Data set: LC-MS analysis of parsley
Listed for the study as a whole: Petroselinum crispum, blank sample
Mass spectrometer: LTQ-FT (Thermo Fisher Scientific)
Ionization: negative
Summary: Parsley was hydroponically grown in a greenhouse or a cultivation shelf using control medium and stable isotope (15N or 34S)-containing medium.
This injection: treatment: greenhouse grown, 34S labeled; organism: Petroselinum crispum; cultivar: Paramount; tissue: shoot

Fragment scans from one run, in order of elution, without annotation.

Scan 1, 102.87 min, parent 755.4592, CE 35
280.3115|42, 365.0078|20, 413.4700|27, 429.1602|26, 447.3102|28, 502.7888|36, 516.2184|23, 585.4133|29, 604.8978|29, 669.6603|37, 696.9089|26, 701.6575|272, 702.6871|435, 709.7033|250, 710.3796|999, 728.5020|23, 737.7105|47, 738.8336|62

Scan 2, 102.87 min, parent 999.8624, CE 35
629.9697|132, 789.2271|127, 829.7064|63, 833.7479|55, 852.0000|252, 937.6840|133, 939.6320|144, 941.8328|134, 955.4429|242, 965.8428|59, 983.4043|999, 984.5134|182, 986.0084|193

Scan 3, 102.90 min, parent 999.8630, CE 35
376.3507|104, 507.8517|91, 773.8542|78, 836.0728|104, 845.2969|199, 861.5531|84, 873.7821|143, 911.9041|739, 955.7593|116, 967.9324|97, 981.4917|606, 982.6581|222, 999.8589|999

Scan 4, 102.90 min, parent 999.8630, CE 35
382.8469|106, 550.8949|272, 569.1592|41, 644.0050|157, 649.3676|51, 716.4586|120, 770.5425|95, 826.0880|105, 889.6545|167, 892.8801|105, 910.9615|146, 921.1306|106, 922.7308|86, 938.5707|46, 942.5326|141, 982.0955|482, 982.7805|999, 983.5825|466

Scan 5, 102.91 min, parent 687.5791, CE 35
619.8690|10, 641.6409|999, 643.2599|28, 651.4484|10, 669.4268|30

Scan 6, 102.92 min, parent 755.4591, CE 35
279.2410|43, 412.8510|24, 426.4157|61, 430.1537|29, 431.3967|63, 474.4937|26, 638.3649|37, 674.3035|24, 679.8211|31, 701.7149|182, 702.7112|382, 709.3864|100, 710.3181|999, 711.6752|25, 712.5754|61, 718.0814|23, 737.4291|46, 738.2913|55

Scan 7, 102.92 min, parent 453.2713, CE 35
395.4377|29, 407.2956|999, 408.4303|22, 409.3824|60, 417.2520|14, 435.4409|190

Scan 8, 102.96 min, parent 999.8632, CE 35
547.6797|179, 662.7030|144, 730.1593|134, 748.1126|83, 866.6119|234, 894.7247|199, 938.9019|125, 940.3071|115, 953.7799|70, 956.8348|112, 967.6044|201, 981.1277|91, 982.2096|374, 983.0735|999, 983.7606|287

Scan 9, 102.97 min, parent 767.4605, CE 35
279.1985|18, 459.4131|22, 549.1617|12, 677.7061|10, 683.6656|11, 693.3576|16, 706.6755|23, 708.7946|17, 721.3724|999, 722.7415|16, 733.8224|17, 739.7361|13, 748.7239|49, 749.6249|28

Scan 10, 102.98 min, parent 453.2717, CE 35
297.2046|12, 355.2714|16, 367.3446|13, 381.2315|13, 389.3855|25, 391.3923|339, 393.0799|40, 394.9795|11, 407.2841|999, 408.3191|38, 409.3527|115, 417.4935|19, 434.1928|61, 435.4273|370, 437.4095|12

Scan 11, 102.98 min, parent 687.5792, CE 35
362.2922|13, 376.1998|12, 426.1141|12, 495.8660|15, 522.3024|10, 591.8290|12, 616.2196|12, 620.2105|16, 627.6445|12, 629.8119|18, 634.3893|12, 641.9140|395, 642.6951|999, 643.6290|34, 645.8278|11, 669.2427|21, 670.5302|31, 671.3725|34

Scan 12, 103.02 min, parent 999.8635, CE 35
583.6587|139, 585.0901|280, 600.3384|139, 716.3489|106, 748.5166|67, 797.8536|128, 809.6053|295, 812.8447|82, 842.9042|178, 860.3087|72, 882.9515|145, 891.6866|166, 937.8759|95, 970.2241|118, 970.9309|89, 982.5178|999, 983.6357|996, 985.2510|172

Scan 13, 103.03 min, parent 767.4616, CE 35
279.2698|39, 441.3583|12, 459.1434|15, 683.3984|19, 707.2484|11, 708.5042|12, 709.4702|15, 721.2500|999, 722.3607|15, 723.6261|12, 730.4507|18, 748.6451|59, 749.7283|25

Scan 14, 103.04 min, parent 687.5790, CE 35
281.3071|20, 410.4163|12, 464.4554|20, 564.9769|14, 584.6335|15, 590.6708|23, 600.7997|14, 620.3021|23, 625.4753|17, 628.3718|14, 628.9798|16, 641.7814|364, 642.7056|999, 644.8667|25, 670.0525|58, 671.4446|74, 672.5575|19, 673.3987|28

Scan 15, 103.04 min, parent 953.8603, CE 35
699.6820|871, 937.8369|999

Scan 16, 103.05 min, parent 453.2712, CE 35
339.1263|17, 391.3501|140, 393.4142|23, 395.4249|35, 407.3328|999, 409.4779|65, 417.3028|15, 435.3391|285

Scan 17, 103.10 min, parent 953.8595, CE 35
699.7288|807, 937.9013|999

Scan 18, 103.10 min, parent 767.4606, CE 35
223.2569|12, 279.1645|31, 441.3032|10, 662.5699|10, 682.5924|12, 683.5649|23, 706.9464|14, 708.8556|24, 721.3673|999, 723.1735|11, 730.7779|11, 738.7958|10, 748.6742|74, 749.7509|34

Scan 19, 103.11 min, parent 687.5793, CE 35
281.2999|26, 282.2959|29, 327.2924|11, 406.1241|17, 564.3197|15, 580.9177|13, 590.3592|11, 617.4124|11, 641.5885|232, 642.6022|999, 643.4102|56, 644.3895|21, 645.5895|28, 654.3735|12, 669.5933|50, 670.6520|35, 671.7227|52, 685.8575|18

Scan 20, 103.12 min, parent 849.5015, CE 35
277.2625|119, 307.2093|65, 445.4056|67, 649.7891|55, 685.0331|53, 701.8781|70, 702.5513|186, 703.5494|330, 705.3920|93, 733.1050|37, 787.3328|50, 789.0103|39, 789.9158|62, 801.1811|36, 803.3926|999, 830.6941|67, 831.6769|118, 833.6672|41

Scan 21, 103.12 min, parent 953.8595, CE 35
698.7079|11, 699.8101|379, 700.7380|567, 937.8519|17, 938.8835|999

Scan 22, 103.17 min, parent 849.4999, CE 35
277.2217|107, 445.3798|34, 701.0773|28, 702.5437|198, 703.6692|151, 705.1937|71, 719.4836|24, 773.6938|27, 788.0487|43, 789.5875|39, 791.4710|37, 802.7222|85, 803.3602|999, 804.8917|45, 805.6921|28, 830.7220|104, 831.6933|123, 833.6085|36

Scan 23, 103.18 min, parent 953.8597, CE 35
699.6987|999, 937.8181|973

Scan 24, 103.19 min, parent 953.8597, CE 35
699.6464|230, 700.6081|559, 938.9256|999

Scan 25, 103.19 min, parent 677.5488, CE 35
485.2518|61, 507.6544|57, 509.5639|58, 563.8791|58, 579.6068|55, 592.9439|183, 601.3770|58, 603.5007|69, 613.0927|78, 615.8943|283, 617.3475|175, 619.2678|205, 631.2085|60, 632.4185|136, 633.7375|489, 641.6635|121, 658.4480|80, 659.6486|999

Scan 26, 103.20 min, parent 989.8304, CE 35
400.0255|605, 535.9314|463, 717.9925|664, 763.2075|394, 891.9169|919, 901.7943|999, 904.8148|411, 927.8627|231, 929.7579|369, 945.5559|432, 946.2687|743, 948.8109|404, 962.1323|345, 971.9272|687

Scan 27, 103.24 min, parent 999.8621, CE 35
373.2541|23, 432.0490|45, 553.1873|23, 588.3595|44, 670.4836|43, 837.6022|37, 839.7887|101, 854.5006|90, 919.7675|42, 939.4525|42, 955.4790|62, 981.4033|198, 982.4476|428, 999.8484|999

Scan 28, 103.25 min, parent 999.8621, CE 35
523.5303|148, 535.3617|141, 587.4869|163, 757.6643|155, 821.5275|149, 845.6129|157, 847.7942|189, 885.2760|116, 913.8464|195, 938.6377|244, 939.7827|176, 942.1169|150, 949.3137|122, 957.7632|492, 983.1322|856, 984.0302|999, 984.7588|561, 985.6110|183

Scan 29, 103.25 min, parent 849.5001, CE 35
277.3329|118, 445.4758|25, 505.4471|24, 525.2538|35, 543.5321|53, 591.3875|27, 702.5308|33, 703.4868|42, 705.5147|83, 745.7778|23, 788.5518|41, 789.7261|66, 803.3542|999, 804.9470|42, 813.1633|24, 830.7106|74, 831.6941|240, 833.7036|90

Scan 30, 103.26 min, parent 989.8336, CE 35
495.7623|133, 580.3677|268, 601.4189|90, 873.1134|260, 905.1764|178, 909.7092|124, 927.9589|696, 929.6355|358, 953.3441|550, 970.8108|377, 971.7294|470, 972.7234|999, 973.8829|191, 984.7267|353

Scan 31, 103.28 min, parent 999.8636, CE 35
722.7272|63, 737.7414|73, 785.5447|121, 789.4885|50, 807.1083|120, 875.2103|58, 885.8741|58, 886.5276|83, 930.7220|97, 937.0073|34, 951.1360|100, 956.3975|107, 981.6710|500, 982.6248|999

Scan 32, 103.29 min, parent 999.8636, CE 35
603.7212|53, 609.0903|152, 669.8645|109, 699.3687|59, 744.0886|50, 748.6024|71, 789.3831|81, 859.5382|251, 865.4397|258, 867.6210|87, 883.2521|78, 886.0483|67, 938.2393|169, 957.7725|93, 965.4811|152, 983.6918|999, 984.5374|225, 998.0126|88

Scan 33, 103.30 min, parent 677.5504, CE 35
335.3654|70, 451.4540|44, 561.4836|37, 575.7737|55, 591.6962|32, 593.1602|60, 613.0977|183, 614.4505|55, 615.7632|390, 617.0043|104, 619.7849|226, 631.2292|139, 632.6586|196, 633.7086|489, 641.4482|377, 649.6509|34, 658.3503|32, 659.6998|999

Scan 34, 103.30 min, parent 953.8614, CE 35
699.7321|206, 700.6380|474, 909.9326|12, 937.7053|39, 938.8501|999

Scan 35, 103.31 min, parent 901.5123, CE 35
681.3690|18, 737.5032|91, 755.4788|999, 809.4693|13, 827.5296|27, 883.7658|15

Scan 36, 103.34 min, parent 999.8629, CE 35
699.3938|137, 770.2144|117, 775.2819|143, 781.3058|137, 785.6184|88, 788.0474|262, 852.1367|264, 972.0884|118, 981.0328|235, 981.8317|929, 982.6052|999, 984.8448|147, 993.7677|99

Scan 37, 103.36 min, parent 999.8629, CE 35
619.1370|112, 631.0947|110, 679.6478|95, 745.6437|110, 818.0751|72, 820.6416|90, 886.0107|72, 914.8309|120, 930.0110|62, 941.8459|307, 942.4629|79, 955.6771|95, 957.7224|421, 966.6367|67, 973.4120|161, 983.1478|207, 983.9556|999, 992.1381|184

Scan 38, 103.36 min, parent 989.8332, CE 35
471.3573|251, 484.0402|530, 546.6970|559, 627.9657|558, 648.7032|363, 658.1006|392, 689.2133|999, 859.7953|390, 902.1078|587, 947.9895|224, 953.8186|616, 971.3094|335

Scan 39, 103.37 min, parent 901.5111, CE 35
663.5134|12, 681.4013|11, 737.4984|100, 755.5211|999, 827.3942|25, 883.3646|16

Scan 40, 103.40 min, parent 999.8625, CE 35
423.4618|56, 564.5479|117, 630.7338|130, 634.5298|71, 788.6926|50, 814.8828|61, 830.5135|241, 842.6277|183, 879.6821|51, 904.3728|211, 910.6084|117, 929.0187|88, 938.9376|83, 954.3225|101, 980.9624|374, 982.5474|999, 983.4388|568

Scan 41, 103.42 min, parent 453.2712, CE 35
337.2973|13, 339.2231|29, 347.4109|11, 369.3053|21, 373.2976|22, 381.4606|20, 392.4429|14, 393.3567|49, 395.4695|50, 407.3968|999, 408.7628|118, 417.4560|32, 434.3137|13, 435.4323|485, 437.4491|13

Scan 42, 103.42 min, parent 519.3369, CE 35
223.0851|10, 249.0956|12, 265.0696|129, 266.1968|18, 459.4243|12, 463.4641|15, 473.2517|13, 475.4036|350, 476.4262|128, 477.3763|28, 501.4153|999, 502.4058|382, 503.3714|406, 504.4615|132

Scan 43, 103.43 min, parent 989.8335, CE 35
563.0363|823, 591.5688|868, 603.4514|632, 613.4452|413, 665.9114|938, 679.8516|652, 700.9995|413, 787.8132|770, 819.7050|440, 845.7476|999, 907.0518|577, 933.7633|605, 947.8960|632, 952.3127|747, 957.6276|679, 971.9535|466, 972.6035|793, 973.9246|986

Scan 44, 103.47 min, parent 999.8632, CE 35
492.1808|185, 497.9742|141, 608.7136|224, 692.7396|103, 777.7678|159, 845.8848|156, 900.5918|176, 910.8417|167, 956.6111|527, 965.1046|131, 966.6165|150, 982.4285|999, 983.5059|741, 985.9849|215

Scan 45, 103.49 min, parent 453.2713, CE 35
295.3525|13, 339.3730|29, 353.2422|29, 365.2254|49, 367.8182|27, 373.2725|19, 379.4062|63, 383.3414|16, 389.2073|14, 391.4828|475, 395.3699|97, 407.3974|999, 408.4189|52, 409.4824|597, 411.4929|24, 433.0773|20, 434.3514|117, 435.3734|818

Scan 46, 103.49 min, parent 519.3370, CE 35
265.0471|149, 266.0792|18, 475.2884|360, 476.3978|126, 477.4033|23, 501.3569|999, 502.4672|327, 503.3845|377, 504.3579|160

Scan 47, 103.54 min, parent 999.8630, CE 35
725.2540|105, 729.4893|114, 770.5067|120, 791.0792|134, 865.6389|344, 912.1130|195, 931.5311|338, 937.9795|75, 944.6232|53, 956.4940|341, 957.1760|126, 961.1150|83, 982.0640|151, 982.7133|546, 983.6135|999

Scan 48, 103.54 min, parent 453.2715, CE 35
365.3603|11, 393.3560|40, 395.4196|31, 407.3008|999, 425.3382|11, 434.6878|66, 435.4914|307

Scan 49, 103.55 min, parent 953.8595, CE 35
699.6742|855, 937.9130|999

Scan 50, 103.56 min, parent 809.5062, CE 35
263.0789|172, 533.6054|198, 539.4993|608, 663.4313|185, 705.7008|234, 719.2164|380, 723.1342|270, 745.2546|181, 749.5780|524, 750.6802|351, 763.2444|487, 764.2825|456, 764.9600|336, 766.0206|217, 777.4677|350, 789.1387|344, 791.0424|999, 791.9017|520

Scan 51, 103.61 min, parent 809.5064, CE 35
313.3802|152, 361.0498|81, 465.7375|170, 675.9409|232, 706.7392|114, 717.5233|84, 725.3366|267, 735.3217|136, 736.1064|87, 747.2056|181, 749.5971|232, 763.2952|245, 765.1378|169, 765.7816|149, 767.9415|92, 773.4598|79, 791.0151|999, 791.8432|496

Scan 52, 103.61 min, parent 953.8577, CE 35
699.6275|758, 937.8990|999

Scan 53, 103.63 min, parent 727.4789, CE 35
285.3073|99, 313.3763|44, 413.3784|82, 431.3456|73, 459.4774|44, 473.3029|35, 579.5284|50, 581.5580|999, 642.9782|50, 659.6957|35, 663.0289|162, 667.4468|67, 683.4871|37, 706.9184|34, 708.9262|93, 709.6049|281, 711.5919|89, 712.7177|36

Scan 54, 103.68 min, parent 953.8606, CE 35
699.6461|752, 935.5414|11, 937.8201|999

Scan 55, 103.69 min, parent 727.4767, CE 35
267.1671|40, 285.2161|120, 297.2919|57, 313.3763|61, 413.3284|115, 431.3918|158, 445.1570|39, 474.8276|42, 547.4952|38, 581.5062|999, 641.4233|59, 643.2698|41, 663.0139|141, 665.9318|85, 687.0466|43, 708.8567|133, 709.6739|184, 711.5795|228

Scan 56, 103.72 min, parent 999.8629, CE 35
559.8342|41, 893.7888|185, 955.0907|139, 955.9855|174, 969.4041|93, 981.5208|999, 982.4185|710, 985.4189|82

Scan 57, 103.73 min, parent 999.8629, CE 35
342.1651|198, 381.0112|162, 497.7374|108, 525.1728|375, 672.1934|319, 846.2853|518, 885.9232|162, 904.1270|354, 921.9694|183, 955.7881|180, 958.5940|250, 983.5472|994, 984.2639|999, 997.4119|607

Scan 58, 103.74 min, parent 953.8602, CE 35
699.6971|239, 700.6844|599, 833.6816|12, 938.8242|999, 939.5710|11

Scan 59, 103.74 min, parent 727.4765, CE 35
285.2449|45, 413.3466|139, 431.3434|96, 523.2808|44, 538.9052|46, 579.5478|41, 581.0148|76, 581.6214|999, 642.9830|75, 659.4319|36, 663.1320|232, 667.4196|99, 683.4720|60, 690.6241|31, 708.5291|119, 709.5807|258, 711.6854|126, 712.7076|87

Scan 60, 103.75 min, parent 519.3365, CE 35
265.0652|174, 266.1528|21, 459.0896|14, 475.3494|363, 476.4576|108, 477.4442|22, 499.2585|15, 501.3694|999, 502.4182|345, 503.3602|444, 504.4619|169

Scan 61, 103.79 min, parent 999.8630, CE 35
741.5823|150, 747.2046|75, 789.4089|173, 871.8419|124, 955.4293|98, 981.5216|999, 982.6290|597, 985.8374|155

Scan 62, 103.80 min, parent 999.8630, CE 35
297.2026|78, 503.3801|214, 542.6055|162, 548.5662|54, 552.6687|137, 593.4536|120, 747.6672|235, 819.4921|401, 847.7493|115, 850.1475|312, 936.1769|247, 942.0461|154, 943.9983|126, 983.7396|999, 984.4646|77, 993.9451|376

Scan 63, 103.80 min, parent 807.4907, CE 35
249.1975|967, 253.0940|223, 275.2841|328, 293.3324|999, 510.7694|145, 525.0510|126, 529.3000|122, 705.2224|189, 719.7953|114, 742.9524|214, 745.8974|381, 746.6060|354, 747.6068|311, 760.5997|598, 761.2512|736, 763.7673|184, 788.6807|387, 789.6636|630

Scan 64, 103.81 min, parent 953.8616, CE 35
699.6404|248, 700.6951|591, 938.9206|999

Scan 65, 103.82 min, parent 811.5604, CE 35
269.3389|858, 277.3244|999, 486.9420|50, 505.1381|135, 513.2098|98, 538.5626|58, 609.7385|65, 637.7877|49, 690.3686|47, 713.5600|52, 724.9280|62, 765.0392|819, 767.7457|80, 777.5879|79, 779.3902|52, 790.9521|343, 792.6537|68, 793.6044|219

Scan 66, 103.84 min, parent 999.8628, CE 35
389.1147|51, 461.7505|109, 802.1262|120, 912.3102|140, 914.0428|200, 953.9990|207, 981.6234|999, 982.4742|875

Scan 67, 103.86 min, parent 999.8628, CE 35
510.4785|258, 589.5217|642, 592.2500|622, 733.7449|999, 773.6743|280, 820.3284|301, 842.6890|301, 939.4829|194, 941.1462|628, 941.7465|195, 982.1332|532, 982.9480|236, 984.0872|725

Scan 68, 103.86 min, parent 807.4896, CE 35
247.2769|141, 249.2640|475, 253.2246|134, 265.2810|177, 275.3148|259, 277.1924|449, 293.1908|999, 511.0380|248, 537.2535|163, 742.9127|308, 746.4550|566, 760.5107|277, 761.2460|634, 762.4216|392, 763.6621|271, 787.1777|173, 788.8090|705, 789.7159|498

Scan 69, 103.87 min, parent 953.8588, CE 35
699.7597|305, 700.7499|626, 938.3885|273, 938.9946|999

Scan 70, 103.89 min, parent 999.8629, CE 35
519.3790|54, 692.3467|228, 745.2134|80, 789.2491|121, 791.8202|128, 855.9994|62, 955.3247|214, 980.8601|147, 982.6301|999, 983.8392|187

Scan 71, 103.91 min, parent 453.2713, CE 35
335.3826|41, 365.3931|46, 367.1957|43, 379.3914|21, 381.3588|64, 385.0973|34, 390.2986|31, 393.3343|160, 395.2497|45, 407.3574|999, 409.3603|265, 417.4962|26, 425.3343|26, 433.0996|33, 435.4603|758, 437.7857|26, 439.3931|24, 445.4553|23

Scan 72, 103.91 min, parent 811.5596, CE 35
269.2423|824, 277.2132|999, 397.7637|58, 445.1998|66, 504.9982|74, 513.1599|97, 539.2866|45, 560.4697|91, 666.9514|56, 705.8173|54, 721.4774|67, 743.4373|59, 764.4986|63, 765.2314|549, 771.0067|45, 790.9758|157, 793.1761|122, 797.2375|48

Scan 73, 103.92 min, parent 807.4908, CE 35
247.2708|227, 249.0522|201, 265.2865|271, 275.3153|237, 277.2725|697, 293.3149|507, 513.1366|228, 537.3398|156, 635.7444|190, 745.9753|230, 746.7977|173, 747.5909|182, 748.5422|189, 760.9567|326, 761.6088|286, 786.8403|253, 788.7130|538, 789.5535|999

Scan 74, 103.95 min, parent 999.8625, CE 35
692.1694|142, 740.6322|45, 770.8325|45, 873.1542|142, 874.1284|45, 911.1436|142, 941.5798|101, 957.1106|121, 964.0703|186, 982.7302|999, 983.7148|99
